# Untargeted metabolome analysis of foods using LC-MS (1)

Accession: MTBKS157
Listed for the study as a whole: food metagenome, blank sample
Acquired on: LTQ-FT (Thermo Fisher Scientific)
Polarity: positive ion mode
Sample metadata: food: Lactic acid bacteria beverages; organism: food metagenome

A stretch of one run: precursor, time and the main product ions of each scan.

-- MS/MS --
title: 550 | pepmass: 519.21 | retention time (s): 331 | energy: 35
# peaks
337.937   100

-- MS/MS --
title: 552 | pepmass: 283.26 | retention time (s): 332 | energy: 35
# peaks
265.299   100
241.899   51
247.221   45
177.046   11
135.100   8
203.014   8
185.953   8
255.026   8
162.868   6
222.123   5
142.904   5
152.973   4
167.217   3
149.006   2
132.850   2
169.017   1

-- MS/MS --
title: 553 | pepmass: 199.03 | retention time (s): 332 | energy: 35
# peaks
181.161   100
184.011   78
153.100   77
111.076   39
171.066   25

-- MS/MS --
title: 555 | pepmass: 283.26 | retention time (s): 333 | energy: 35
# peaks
265.271   100
242.100   40
247.164   27
135.127   9
237.211   6
223.072   6
225.112   5
202.771   4
168.853   4
109.112   3
94.995   3
213.167   3
149.166   3
171.019   3
167.155   3
210.870   3
266.072   3
267.138   3
136.896   2
141.056   2
120.925   2
89.023   2

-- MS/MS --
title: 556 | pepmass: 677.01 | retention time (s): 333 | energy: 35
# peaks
613.497   100
662.017   64
640.957   26

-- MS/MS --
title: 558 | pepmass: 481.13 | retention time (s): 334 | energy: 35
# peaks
463.391   100
433.964   82
440.242   59
402.911   39

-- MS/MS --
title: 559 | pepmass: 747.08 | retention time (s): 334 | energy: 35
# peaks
708.497   100
508.991   34
666.915   27

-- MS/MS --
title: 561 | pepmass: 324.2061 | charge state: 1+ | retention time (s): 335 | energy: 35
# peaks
268.247   100
212.047   2

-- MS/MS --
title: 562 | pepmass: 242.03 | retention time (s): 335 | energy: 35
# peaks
200.951   100
225.114   6
214.028   4
233.252   4
212.019   2
198.135   2
182.873   2
135.080   2
155.817   1

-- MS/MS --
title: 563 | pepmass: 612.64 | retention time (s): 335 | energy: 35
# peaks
199.943   100
357.361   91
581.832   69
461.326   46
595.503   15
382.085   10

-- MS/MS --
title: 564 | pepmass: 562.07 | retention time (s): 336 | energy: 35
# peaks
489.163   100
512.987   31
495.942   24
350.425   23
210.003   13
480.119   13
537.268   8

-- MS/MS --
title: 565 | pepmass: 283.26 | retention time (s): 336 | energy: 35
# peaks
265.201   100
241.824   45
247.212   15
225.030   9
177.120   8
238.908   8
254.818   6
242.946   4
108.919   4
153.136   4
219.247   4
221.118   4
165.119   3
229.183   3
122.946   2
121.056   2
183.116   2
223.055   2
156.977   2
101.080   1
205.250   1
181.111   1
